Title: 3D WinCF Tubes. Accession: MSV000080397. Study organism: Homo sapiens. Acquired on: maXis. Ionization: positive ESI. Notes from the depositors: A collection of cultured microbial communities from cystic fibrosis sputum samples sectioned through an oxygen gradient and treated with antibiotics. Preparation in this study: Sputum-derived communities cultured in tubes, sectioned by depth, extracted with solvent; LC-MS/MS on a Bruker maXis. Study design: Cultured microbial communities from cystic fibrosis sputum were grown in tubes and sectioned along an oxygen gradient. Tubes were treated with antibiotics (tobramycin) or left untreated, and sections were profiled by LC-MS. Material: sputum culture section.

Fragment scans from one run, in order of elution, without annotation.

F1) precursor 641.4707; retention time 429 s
343.2209  100 | 344.2243  20 | 349.2316  15 | 341.1992  12 | 321.2391  9 | 339.1925  7 | 340.1988  7 | 271.2534  5 | 301.1604  5 | 170.0983  5 | 331.2474  5 | 495.2940  5 | 553.2822  5 | 176.0635  5 | 269.2143  5 | 312.3287  5 | 465.2304  5 | 579.3360  5 | 185.0702  4 | 255.1020  4 | 338.2010  4 | 337.8172  4 | 361.2196  4 | 116.0630  4 | 350.1863  4 | 132.9584  4 | 213.9526  4 | 345.2697  4 | 520.3735  4 | 243.2820  4 | 247.1044  4 | 335.2136  4 | 350.2347  4 | 242.2784  4 | 296.2201  4 | 639.3242  4

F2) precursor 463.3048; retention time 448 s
463.3024  100 | 184.0744  17 | 319.2206  16 | 364.3329  12 | 88.0682  11 | 444.3841  11 | 322.3126  10 | 129.0499  10 | 164.1089  10 | 315.2241  10 | 378.2054  10 | 116.0633  10 | 95.0036  9 | 169.0917  9 | 180.0722  9 | 214.1771  9 | 239.0626  9 | 337.1627  9 | 148.1112  9 | 218.1519  9 | 254.0529  8 | 447.3491  8 | 147.1137  8 | 361.2168  8 | 112.0445  8 | 189.9952  8 | 353.2032  8 | 215.0842  8 | 167.1662  8 | 341.2210  8 | 123.1105  8 | 126.0906  8 | 262.1645  8 | 110.0627  7 | 139.1049  7 | 446.2298  7

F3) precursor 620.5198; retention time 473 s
321.2398  100 | 322.2695  55 | 322.2426  18 | 323.2676  15 | 184.0716  10 | 195.0645  7 | 232.0633  7 | 194.0884  7 | 320.1483  7 | 261.1222  6 | 198.1305  6 | 372.3131  6 | 618.5198  6 | 385.3591  6 | 459.0047  6 | 101.0652  6 | 193.1922  6 | 290.1245  6 | 383.1848  6 | 604.5178  6 | 314.0775  6 | 530.5582  6 | 323.2359  5 | 169.1250  5 | 183.0047  5 | 290.0568  5 | 291.1683  5 | 474.2567  5 | 218.0898  5 | 473.4172  5 | 501.4273  5 | 278.1324  5 | 320.6999  5 | 525.3512  5 | 255.1371  5 | 265.2695  5

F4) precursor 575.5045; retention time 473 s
119.0820  100 | 386.2611  53 | 184.0709  51 | 79.0486  51 | 118.9680  51 | 537.4531  49 | 168.9983  49 | 272.1482  45 | 154.0605  44 | 129.0496  43 | 219.2039  42 | 493.3189  42 | 296.2526  41 | 297.1860  41 | 121.0609  41 | 172.0485  40 | 533.1953  40 | 575.4975  39 | 247.2421  38 | 173.1297  38 | 213.0088  38 | 210.1864  35 | 556.1573  35 | 249.2466  35 | 264.2668  35 | 383.3232  34 | 458.3448  34 | 332.2252  33 | 120.0786  33 | 187.0824  33 | 195.1784  33 | 265.2080  33 | 321.2341  32 | 272.9654  30 | 401.1859  30 | 559.4014  30

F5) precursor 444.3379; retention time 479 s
444.3368  100 | 106.0456  20 | 84.0771  18 | 403.3674  17 | 236.1759  17 | 386.3438  17 | 425.3128  16 | 104.0407  15 | 381.3354  15 | 346.8658  15 | 190.0390  15 | 261.1289  15 | 157.0981  14 | 202.1043  14 | 184.0660  13 | 212.0701  13 | 285.2025  13 | 357.2343  13 | 404.8940  12 | 165.0933  12 | 306.3092  12 | 400.2832  12 | 414.4576  12 | 308.2187  12 | 285.1186  11 | 344.3159  11 | 416.1104  11 | 245.2305  11 | 264.2704  10 | 139.9408  10 | 395.2799  10 | 256.2246  9 | 284.1795  9 | 425.3415  9 | 92.1116  9 | 297.9648  8

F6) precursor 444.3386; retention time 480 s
444.3358  100 | 135.1155  27 | 441.3177  19 | 144.0746  17 | 133.0849  16 | 216.1687  16 | 368.2361  15 | 82.0677  15 | 123.1171  15 | 426.2644  15 | 179.0253  15 | 276.2468  14 | 300.1409  14 | 384.2835  14 | 374.3801  13 | 156.9910  13 | 293.2756  12 | 133.9762  12 | 82.1182  12 | 198.1588  12 | 394.2846  12 | 107.0820  12 | 430.8116  12 | 185.0761  11 | 341.1878  11 | 206.0773  11 | 83.0776  10 | 425.3251  10 | 442.7177  10 | 325.2123  10 | 399.2936  10 | 328.2773  10 | 367.2869  10 | 254.1669  9 | 371.0911  9 | 124.0319  9

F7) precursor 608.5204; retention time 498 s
353.2661  100 | 184.0704  26 | 354.2668  19 | 278.2411  16 | 415.3845  11 | 536.2232  10 | 426.4160  10 | 239.1295  10 | 348.8670  9 | 605.4854  9 | 507.1765  9 | 154.1640  9 | 349.0972  9 | 351.2399  9 | 421.3624  9 | 460.1549  9 | 147.1084  9 | 307.9737  9 | 104.1034  8 | 247.9769  8 | 291.2257  8 | 392.2849  8 | 149.1286  8 | 242.0402  8 | 185.0783  8 | 258.1048  8 | 262.2381  8 | 308.2180  8 | 356.1410  8 | 422.3121  8 | 501.3823  8 | 109.0366  7 | 115.0863  7 | 211.1421  7 | 606.4774  7 | 190.0687  7

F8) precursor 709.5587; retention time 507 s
353.2664  100 | 379.2815  95 | 184.0695  22 | 354.2693  21 | 380.2837  21 | 185.0747  7 | 355.2722  5 | 565.5549  5 | 381.2823  4 | 186.0690  4 | 377.3006  4 | 475.2110  4 | 373.0902  4 | 378.3149  4 | 707.3194  3 | 145.0975  3 | 175.1392  3 | 356.2728  3 | 377.1581  3 | 426.3338  3 | 177.0094  3 | 334.2576  3 | 363.2708  3 | 89.0184  3 | 358.2567  3 | 378.3394  3 | 377.2724  3 | 229.7888  3 | 353.3301  3 | 364.3134  3 | 398.2333  3 | 467.2914  3 | 690.4811  3 | 267.0599  3 | 349.2108  3 | 274.8573  3

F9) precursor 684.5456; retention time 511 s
353.2667  100 | 354.2686  14 | 681.4193  11 | 355.2732  7 | 325.2069  7 | 682.4207  5 | 326.2203  3 | 350.2090  3 | 681.5017  3 | 551.3381  3 | 326.2702  2 | 680.4078  2

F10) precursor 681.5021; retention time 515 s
325.2101  100 | 353.2648  58 | 679.4203  38 | 379.2809  18 | 607.3900  18 | 326.2134  15 | 354.2612  12 | 551.3332  9 | 552.3283  9 | 180.1332  9 | 609.3959  9 | 349.2713  8 | 663.4489  8 | 495.2696  8 | 327.1397  8 | 184.0780  6 | 608.3999  6 | 400.2748  6 | 326.2774  5 | 126.0569  5 | 327.2182  5 | 155.1060  5 | 321.2438  5 | 355.2603  5 | 267.2027  5 | 309.1578  5 | 320.0026  5 | 183.0316  5 | 89.0540  5 | 204.1297  5 | 146.0592  4 | 183.2038  4 | 375.2494  4 | 354.2083  4 | 323.2523  4 | 525.3650  4

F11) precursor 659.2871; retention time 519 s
659.2913  100 | 639.3140  22 | 155.0640  14 | 555.5485  11 | 145.0951  11 | 532.2220  11 | 581.2524  11 | 657.4740  11 | 561.3735  10 | 155.0219  10 | 527.1940  10 | 638.3054  10 | 147.0846  10 | 151.0358  10 | 657.4229  10 | 184.0686  10 | 381.0634  10 | 353.2589  9 | 381.2783  9 | 393.1798  9 | 623.4170  9 | 348.2293  9 | 267.1184  9 | 496.4015  9 | 533.3002  9 | 211.0378  8 | 326.2596  8 | 331.2552  8 | 340.2152  8 | 476.2028  8 | 597.7049  8 | 243.0964  8 | 339.1747  8 | 452.4530  8 | 536.3435  8 | 380.3032  8

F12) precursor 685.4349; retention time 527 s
685.4392  100 | 184.0715  72 | 553.3250  16 | 265.2697  15 | 182.0299  15 | 204.0985  15 | 292.3059  14 | 665.4799  14 | 86.0868  14 | 121.0982  14 | 619.6159  14 | 109.0970  14 | 288.1912  13 | 376.2282  13 | 345.3344  13 | 375.2380  13 | 246.1775  13 | 390.7241  13 | 657.5068  13 | 255.0707  13 | 252.2624  12 | 49.0438  12 | 337.1823  12 | 549.4902  12 | 503.4104  11 | 331.2298  11 | 547.4631  11 | 169.1251  11 | 559.3676  11 | 185.0732  11 | 497.2680  11 | 373.2306  10 | 552.3478  10 | 609.3812  10 | 669.4471  10 | 212.0960  10

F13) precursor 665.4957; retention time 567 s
665.4990  100 | 495.2661  29 | 551.3260  17 | 663.4717  14 | 353.2293  13 | 149.1313  9 | 607.3912  9 | 264.2657  7 | 521.5079  7 | 609.4449  7 | 549.4974  7 | 380.2799  6 | 608.3920  6 | 662.5370  6 | 552.3297  6 | 565.5068  5 | 115.1078  5 | 147.1159  5 | 157.1081  5 | 175.1444  5 | 227.1198  5 | 362.4188  5 | 410.2736  5 | 454.4000  5 | 281.2780  5 | 308.2115  5 | 516.3599  5 | 349.1906  5 | 583.0317  5 | 174.0333  5 | 121.0977  5 | 144.0744  5 | 247.1453  5 | 203.1341  5 | 279.2424  5 | 576.4219  5

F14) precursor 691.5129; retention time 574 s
691.5123  100 | 551.5046  60 | 689.5076  27 | 549.4899  18 | 688.4582  18 | 184.0667  14 | 552.5081  13 | 553.5229  12 | 647.5145  10 | 130.0567  10 | 298.3391  10 | 239.2356  9 | 135.1153  9 | 185.0700  9 | 575.5049  8 | 97.0862  8 | 229.1537  8 | 283.1384  8 | 305.1380  8 | 688.6693  8 | 95.0791  8 | 123.1105  8 | 219.2043  8 | 353.2278  8 | 676.1198  8 | 684.2956  8 | 291.0942  8 | 239.1425  7 | 498.4014  7 | 629.3528  7 | 75.0546  7 | 416.2930  7 | 210.1466  7 | 226.1035  7 | 689.6821  7 | 259.1253  7

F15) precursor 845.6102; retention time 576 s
184.0703  100 | 845.6098  49 | 298.1025  16 | 297.0926  16 | 279.0811  14 | 842.6310  10 | 269.1178  9 | 785.5817  8 | 578.5294  8 | 843.5684  8 | 329.2578  7 | 442.2998  7 | 405.3383  7 | 409.2256  7 | 573.4836  7 | 843.6381  7 | 450.3587  7 | 646.6045  7 | 264.2609  7 | 400.2318  6 | 267.0050  6 | 470.2402  6 | 604.5435  6 | 666.6428  6 | 803.4936  6 | 443.3497  6 | 461.3570  6 | 811.3218  6 | 159.0577  6 | 179.0865  6 | 185.0708  6 | 788.5476  6 | 789.5021  6 | 301.1130  6 | 518.3998  6 | 258.1535  6

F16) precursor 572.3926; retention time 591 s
572.3940  100 | 400.2437  44 | 460.2664  37 | 203.1228  26 | 248.1241  23 | 202.1210  19 | 266.1356  19 | 267.1422  19 | 220.1311  17 | 512.3781  16 | 513.3714  14 | 461.2733  14 | 249.1273  13 | 324.2663  10 | 400.3426  10 | 141.8402  9 | 305.0925  9 | 152.1126  9 | 401.2380  9 | 348.1388  9 | 228.0954  9 | 341.2919  9 | 124.1083  8 | 335.2905  8 | 570.2917  8 | 147.1135  8 | 171.1372  8 | 133.0572  8 | 175.1091  8 | 323.2719  8 | 120.0809  8 | 242.2819  8 | 570.6095  8 | 166.1037  8 | 167.0658  8 | 230.1988  8

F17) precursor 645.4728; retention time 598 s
645.4675  100 | 89.0558  17 | 643.5232  14 | 151.1113  12 | 281.1378  12 | 143.0810  12 | 322.3501  11 | 181.1243  11 | 642.4396  11 | 105.0610  10 | 643.4726  10 | 157.1078  10 | 167.0656  9 | 335.2164  9 | 333.1992  9 | 320.2159  9 | 331.1788  9 | 558.4238  9 | 571.4782  9 | 282.1319  8 | 131.0855  8 | 147.1254  8 | 243.2139  8 | 275.1966  8 | 313.2958  8 | 337.2733  8 | 205.0993  8 | 451.3327  8 | 232.8998  8 | 245.0931  8 | 351.2391  8 | 86.0591  8 | 261.2025  8 | 414.2950  8 | 124.8411  8 | 213.2206  7

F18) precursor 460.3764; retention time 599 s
460.3746  100 | 418.3329  33 | 419.3289  20 | 193.1233  10 | 111.0785  10 | 404.3618  10 | 249.1966  9 | 457.3485  8 | 199.0916  8 | 156.0831  8 | 105.0774  8 | 105.0631  8 | 326.1411  8 | 443.2613  8 | 139.0696  8 | 339.3247  8 | 125.0235  7 | 201.0993  7 | 88.0177  7 | 401.2858  7 | 404.2180  7 | 440.3490  7 | 251.2058  7 | 412.3919  7 | 99.8578  7 | 154.0878  7 | 419.2545  6 | 423.3265  6 | 147.1135  6 | 394.3514  6 | 262.1224  6 | 302.7948  6 | 291.1380  6 | 248.1464  6 | 364.3211  6 | 339.3504  5

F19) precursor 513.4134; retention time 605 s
513.4155  100 | 124.0843  14 | 283.1783  12 | 148.1135  11 | 415.3482  11 | 480.5594  11 | 97.0960  11 | 105.0641  11 | 81.0712  10 | 102.0590  10 | 151.1506  10 | 119.0809  10 | 276.2764  10 | 470.3867  10 | 159.1328  9 | 352.4039  9 | 442.3621  9 | 86.0906  9 | 117.0634  9 | 341.3418  9 | 229.2528  9 | 494.3797  9 | 361.1561  8 | 479.2400  8 | 250.1358  8 | 274.2678  8 | 320.1523  8 | 427.3114  8 | 256.2563  8 | 121.0960  8 | 218.0725  8 | 140.0984  7 | 471.3392  7 | 134.1188  7 | 204.0816  7 | 314.2082  7

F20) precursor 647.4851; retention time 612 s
647.4847  100 | 645.4778  31 | 335.2186  20 | 282.2791  19 | 184.0699  18 | 313.2645  17 | 644.4584  16 | 393.2587  13 | 171.9235  13 | 476.0380  12 | 199.1309  11 | 643.5040  11 | 573.5145  11 | 645.5376  11 | 127.1463  11 | 265.2713  11 | 435.4323  11 | 455.3583  11 | 309.2349  10 | 321.2429  10 | 127.1015  10 | 171.0982  10 | 291.1923  10 | 645.6588  10 | 285.2393  10 | 314.2821  10 | 363.2102  10 | 188.2400  9 | 640.2354  9 | 584.1844  9 | 176.0612  9 | 284.2229  9 | 336.2178  9 | 269.1072  9 | 317.2082  9 | 97.0940  9

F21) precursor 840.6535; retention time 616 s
297.0972  100 | 279.0851  39 | 299.0975  23 | 184.0676  23 | 577.5096  23 | 785.5773  20 | 836.6628  20 | 540.1674  18 | 651.4743  18 | 837.6614  17 | 779.6025  17 | 539.3627  16 | 578.5170  16 | 114.0607  15 | 280.0874  15 | 835.6826  15 | 838.6798  15 | 409.2362  15 | 655.6108  15 | 823.4464  15 | 207.9931  14 | 150.0622  14 | 657.6738  14 | 788.5281  14 | 725.5508  14 | 773.7167  14 | 545.4175  14 | 261.0740  13 | 329.1991  13 | 769.5753  13 | 298.0964  13 | 779.3873  13 | 283.8170  13 | 410.2504  13 | 820.3588  13 | 657.6118  12

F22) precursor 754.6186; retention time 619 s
184.0707  100 | 253.0694  46 | 163.0714  16 | 254.0727  15 | 271.0799  9 | 235.0594  9 | 209.0778  8 | 181.0499  8 | 615.5092  7 | 164.0085  6 | 181.1112  6 | 383.1994  6 | 222.2194  6 | 280.1557  6 | 87.0376  5 | 107.9497  5 | 294.2021  5 | 132.0936  5 | 153.1246  5 | 264.2630  5 | 191.0674  5 | 476.4415  5 | 495.3413  5 | 154.8983  5 | 272.0880  5 | 164.0757  5 | 195.0009  5 | 340.2336  5 | 86.0924  5 | 98.9441  5 | 233.1884  5 | 623.4221  5 | 337.2773  5 | 366.3349  5 | 104.0995  5 | 265.2698  5

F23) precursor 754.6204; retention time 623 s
184.0702  100 | 253.0703  58 | 181.0464  25 | 271.0810  16 | 209.0798  12 | 235.0576  10 | 146.9780  8 | 207.0662  8 | 254.0709  8 | 181.0829  8 | 611.5143  7 | 163.0727  6 | 163.9996  6 | 255.0797  5 | 184.1311  5 | 121.1028  5 | 697.5630  5 | 225.0785  4 | 87.0415  4 | 751.5646  4 | 95.0811  4 | 104.1038  4 | 202.8995  4 | 132.0962  4 | 243.0814  4 | 233.1768  4 | 585.5410  4 | 589.5406  4 | 114.9610  4 | 478.2840  4 | 752.5529  4 | 165.0808  4 | 229.1450  4 | 375.1965  4 | 423.2907  4 | 179.1399  4

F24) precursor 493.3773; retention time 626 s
405.3257  100 | 433.3221  79 | 451.3307  45 | 406.3292  29 | 434.3233  27 | 454.3277  16 | 253.0384  15 | 452.3372  14 | 407.3290  13 | 405.3744  10 | 195.0840  10 | 435.3321  9 | 309.1068  9 | 182.0765  9 | 453.3271  9 | 388.3495  8 | 451.2738  7 | 120.0743  6 | 358.8362  6 | 257.2436  5 | 423.2240  5 | 138.0914  5 | 139.0578  5 | 151.0430  5 | 228.0143  5 | 147.1158  5 | 323.3289  5 | 312.3783  5 | 405.4078  5 | 271.8598  5 | 383.3639  5 | 227.9872  4 | 360.1893  4 | 436.3824  4 | 189.0617  4 | 313.1165  4

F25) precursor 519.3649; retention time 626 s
519.3707  100 | 407.2454  39 | 363.1662  38 | 307.1007  28 | 125.1412  18 | 135.0758  17 | 251.0424  16 | 278.1163  16 | 415.6883  16 | 498.8445  16 | 159.1101  16 | 149.0560  15 | 211.1272  15 | 422.3984  15 | 517.4158  15 | 461.6790  14 | 408.2583  14 | 198.1473  14 | 120.0761  14 | 181.0468  14 | 277.0962  14 | 398.3760  13 | 479.4180  13 | 197.1329  13 | 168.0332  13 | 436.2994  12 | 474.3564  12 | 498.3829  12 | 448.3774  12 | 183.0531  12 | 263.1564  11 | 290.8394  11 | 321.2983  11 | 313.3065  11 | 455.4259  11 | 516.4320  11

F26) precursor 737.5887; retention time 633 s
164.0051  100 | 577.5215  77 | 599.5051  63 | 253.0692  60 | 697.4737  58 | 120.9617  35 | 181.0439  28 | 207.0608  28 | 578.5301  26 | 235.0554  25 | 597.4830  24 | 181.0842  23 | 617.5106  23 | 184.0675  22 | 698.4788  18 | 209.0757  16 | 642.8075  16 | 459.2506  16 | 559.5047  16 | 181.0173  15 | 239.2347  15 | 583.4345  15 | 336.3284  15 | 109.0969  14 | 155.0045  14 | 288.2483  14 | 163.0743  14 | 675.4260  14 | 681.4580  14 | 175.1206  14 | 185.0704  14 | 550.4828  13 | 616.5513  13 | 627.5377  13 | 689.2849  13 | 148.1302  13

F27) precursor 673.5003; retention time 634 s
673.5019  100 | 119.0818  63 | 575.5059  19 | 239.1701  18 | 129.0544  16 | 279.2283  16 | 540.6016  15 | 211.0351  14 | 317.3204  14 | 670.4666  14 | 134.0935  14 | 313.2823  14 | 335.2169  14 | 542.3454  14 | 177.1127  13 | 221.1570  13 | 635.4915  13 | 91.0462  13 | 353.3488  13 | 354.3285  13 | 398.3051  13 | 571.4745  13 | 213.1571  13 | 257.2375  13 | 260.2018  13 | 536.8228  13 | 135.0760  12 | 576.5180  12 | 83.0758  12 | 248.8580  12 | 331.9867  12 | 583.5124  12 | 358.3925  12 | 614.4269  12 | 671.6223  12 | 200.1028  11

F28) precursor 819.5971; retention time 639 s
184.0690  100 | 819.5938  97 | 817.5872  38 | 816.6200  24 | 198.8032  18 | 96.0743  17 | 134.9976  17 | 133.0827  17 | 309.1517  16 | 760.4899  15 | 763.4969  15 | 373.2046  15 | 762.5059  14 | 177.1076  14 | 117.0980  14 | 707.4753  14 | 815.6035  13 | 264.2639  13 | 321.2778  13 | 384.3775  13 | 798.6932  13 | 118.0875  13 | 570.9004  13 | 817.4723  13 | 132.0939  12 | 370.1578  12 | 817.2734  12 | 605.6344  12 | 753.5984  12 | 226.9445  12 | 306.1253  12 | 380.2536  12 | 605.8057  12 | 653.5537  12 | 660.5344  12 | 708.6264  11

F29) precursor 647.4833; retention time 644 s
645.4674  100 | 549.4996  28 | 179.1345  19 | 647.4873  18 | 305.1521  17 | 276.1116  16 | 315.1890  15 | 292.2249  14 | 333.2232  14 | 283.2624  14 | 632.6489  14 | 317.1507  14 | 601.5172  14 | 645.6103  14 | 265.2654  13 | 335.2204  13 | 492.3758  13 | 131.0654  13 | 338.7726  13 | 444.3466  13 | 525.4756  13 | 261.1743  13 | 591.5160  13 | 133.0850  12 | 107.0636  12 | 415.3002  12 | 419.3693  12 | 644.5167  12 | 371.2293  11 | 401.3701  11 | 526.3052  11 | 163.1072  10 | 626.4742  10 | 644.4821  10 | 278.2130  10 | 337.2304  10

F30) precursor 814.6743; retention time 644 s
184.0704  100 | 264.2668  29 | 634.6243  27 | 369.1537  26 | 616.5993  20 | 87.0340  14 | 313.0876  14 | 367.1400  13 | 295.1561  12 | 617.6219  11 | 370.1573  10 | 617.5179  10 | 135.1131  10 | 200.1157  10 | 329.2472  10 | 296.0775  10 | 436.2630  10 | 615.4991  9 | 616.6714  9 | 200.0945  9 | 262.1711  9 | 113.0654  9 | 157.1157  9 | 249.0746  9 | 535.3137  9 | 655.5012  9 | 398.2103  8 | 399.2264  8 | 618.5042  8 | 614.5831  8 | 619.5329  8 | 631.6194  8 | 163.0716  8 | 221.0773  8 | 125.0148  8 | 186.8111  8

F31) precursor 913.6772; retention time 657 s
351.1070  100 | 407.1662  79 | 311.1113  53 | 425.1821  50 | 352.1079  50 | 481.2412  45 | 910.7256  45 | 857.6074  44 | 351.1577  42 | 285.2353  42 | 226.9454  40 | 911.7201  40 | 408.1797  32 | 369.1187  31 | 339.3240  30 | 261.1090  30 | 310.0562  28 | 348.8223  28 | 788.5445  28 | 344.1431  27 | 378.1964  27 | 686.3646  27 | 329.1269  27 | 390.1497  27 | 760.6017  27 | 371.1168  26 | 858.5932  25 | 223.8992  25 | 537.4478  25 | 889.7949  25 | 447.3040  25 | 74.9011  24 | 262.1025  24 | 226.9944  24 | 333.0941  24 | 367.1372  24

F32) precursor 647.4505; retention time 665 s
647.4539  100 | 535.3225  24 | 588.5276  20 | 536.3251  19 | 645.5684  18 | 591.3893  18 | 589.5349  16 | 227.1837  16 | 282.3140  16 | 629.4371  14 | 331.6678  13 | 213.0788  13 | 245.1120  12 | 363.2254  12 | 587.3934  12 | 80.9370  12 | 87.0450  12 | 262.2577  12 | 302.0067  12 | 264.2643  12 | 549.4929  12 | 205.1450  11 | 537.3405  11 | 399.3251  11 | 615.3087  11 | 184.2278  11 | 337.3247  11 | 629.6216  11 | 645.4940  11 | 168.0952  11 | 225.1031  11 | 407.3333  11 | 423.1945  11 | 313.2645  10 | 340.2738  10 | 614.9439  10

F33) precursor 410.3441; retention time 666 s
410.3450  100 | 408.3614  17 | 99.0074  14 | 88.0644  12 | 184.1658  12 | 353.0873  12 | 128.0109  12 | 198.0833  12 | 225.1182  11 | 325.2746  10 | 352.2809  10 | 216.1219  9 | 366.0879  9 | 407.3297  9 | 264.2640  9 | 310.2322  9 | 351.1365  9 | 175.8715  9 | 276.0123  8 | 323.9660  8 | 341.0373  8 | 243.1555  7 | 227.8075  7 | 408.4055  6 | 327.9785  5 | 278.0835  5

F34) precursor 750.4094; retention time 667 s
709.3862  100 | 253.0703  92 | 710.3861  52 | 712.3712  50 | 711.3782  47 | 184.0703  20 | 181.0478  19 | 209.0786  18 | 251.0844  17 | 271.0832  17 | 711.4859  16 | 748.4920  15 | 636.4126  15 | 155.0072  15 | 563.5015  15 | 85.0974  14 | 589.4963  13 | 109.0971  13 | 747.4960  13 | 409.3220  13 | 259.3141  13 | 119.0854  12 | 654.5341  12 | 290.2164  11 | 565.5358  11 | 135.1153  11 | 366.3351  11 | 207.0605  11 | 247.2456  11 | 261.2255  11 | 164.0019  10 | 380.2377  10 | 705.4700  10 | 746.5311  10 | 185.0822  10 | 163.0752  10

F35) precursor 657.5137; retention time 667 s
588.5344  100 | 589.5292  24 | 655.4985  21 | 123.1193  19 | 117.0871  15 | 107.0799  14 | 254.2018  14 | 125.1347  14 | 623.4767  14 | 563.5049  13 | 579.3854  13 | 429.4429  13 | 614.2988  12 | 174.1437  12 | 457.3758  12 | 470.3177  12 | 654.4667  12 | 195.9654  11 | 354.2724  11 | 597.4430  11 | 156.1354  11 | 398.2615  11 | 315.1887  10 | 166.1294  10 | 175.1420  10 | 221.1333  10 | 284.2701  10 | 317.3133  10 | 592.8409  10 | 365.3542  10 | 588.6221  10 | 253.0494  10 | 459.3079  10 | 590.5293  10 | 291.0602  10 | 361.3036  10

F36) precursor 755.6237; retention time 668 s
253.0690  100 | 184.0690  74 | 711.3828  36 | 712.3898  18 | 647.4504  18 | 383.2019  16 | 181.0453  15 | 254.0739  15 | 163.0706  11 | 209.0826  9 | 113.1296  9 | 153.0473  9 | 710.3745  9 | 207.0579  9 | 164.0050  8 | 195.0031  8 | 563.4987  8 | 339.2854  7 | 225.0701  7 | 235.0580  7 | 588.5334  7 | 271.0832  7 | 589.5364  7 | 214.1389  6 | 752.5535  6 | 147.0580  6 | 225.9268  6 | 253.1344  6 | 89.0521  6 | 317.2278  6 | 179.1394  6 | 133.0617  6 | 755.6167  5 | 713.3848  5 | 200.2037  5 | 563.5605  5

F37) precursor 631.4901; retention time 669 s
629.4773  100 | 631.4879  56 | 349.1986  14 | 629.5604  14 | 241.1943  14 | 293.2247  13 | 137.0889  13 | 613.4913  13 | 629.6108  13 | 226.9494  13 | 372.2832  13 | 242.2853  12 | 133.0987  12 | 476.4768  12 | 438.2498  11 | 539.2993  11 | 409.3584  11 | 311.2558  11 | 391.3693  11 | 204.1755  11 | 436.3663  11 | 561.4967  11 | 628.4741  11 | 347.2215  11 | 405.2023  11 | 430.3622  11 | 397.6708  10 | 134.0821  10 | 176.0614  10 | 362.2736  10 | 524.5735  10 | 588.6089  10 | 612.7776  10 | 222.2078  9 | 317.2072  9 | 348.3484  9

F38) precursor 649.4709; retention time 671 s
649.4670  100 | 647.4504  90 | 264.2664  43 | 262.2553  36 | 590.5450  22 | 214.0698  22 | 252.2655  22 | 605.4243  20 | 646.6293  19 | 132.0779  18 | 242.8460  18 | 291.2303  18 | 443.3837  18 | 482.4099  18 | 109.0993  18 | 179.1852  18 | 133.0842  17 | 159.0730  17 | 337.2671  17 | 354.1645  17 | 588.5299  17 | 548.4416  17 | 609.4269  16 | 335.2404  16 | 233.0311  16 | 318.2528  16 | 181.0527  15 | 486.1282  15 | 627.6345  15 | 153.1273  15 | 261.2323  15 | 99.0907  15 | 403.2244  15 | 409.3347  15 | 544.5428  15 | 224.0639  14

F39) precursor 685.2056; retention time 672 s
359.0266  100 | 355.0717  74 | 429.0846  61 | 615.4980  41 | 341.0170  33 | 225.0423  31 | 239.0893  31 | 356.0692  31 | 149.0404  30 | 221.0809  27 | 430.0890  26 | 361.0287  25 | 299.0658  22 | 431.0831  22 | 45.0210  21 | 147.0596  16 | 300.0604  16 | 281.0486  16 | 105.1019  15 | 616.5569  14 | 272.0108  14 | 285.0061  14 | 418.9950  14 | 321.2523  13 | 226.9501  13 | 315.1144  13 | 362.3622  13 | 410.7508  13 | 240.0966  13 | 360.0283  12 | 506.3452  12 | 658.7310  12 | 239.0563  12 | 165.1622  12 | 105.0652  11 | 173.1482  11

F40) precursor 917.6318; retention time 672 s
917.6342  100 | 351.1048  37 | 311.1115  23 | 914.6600  20 | 315.0887  16 | 503.2992  15 | 168.1236  15 | 456.2412  15 | 166.0935  14 | 308.9030  14 | 275.2036  14 | 294.1647  14 | 117.0699  14 | 334.1051  14 | 243.2331  13 | 781.5456  13 | 224.0962  13 | 408.1644  13 | 441.2465  13 | 213.0816  12 | 226.9411  12 | 309.2756  12 | 780.5456  12 | 615.5358  12 | 831.6096  12 | 859.2654  12 | 109.0970  12 | 415.1741  12 | 310.1971  11 | 465.0770  11 | 515.0962  11 | 327.8703  11 | 258.0575  10 | 426.1986  10 | 648.9616  10 | 861.3411  10
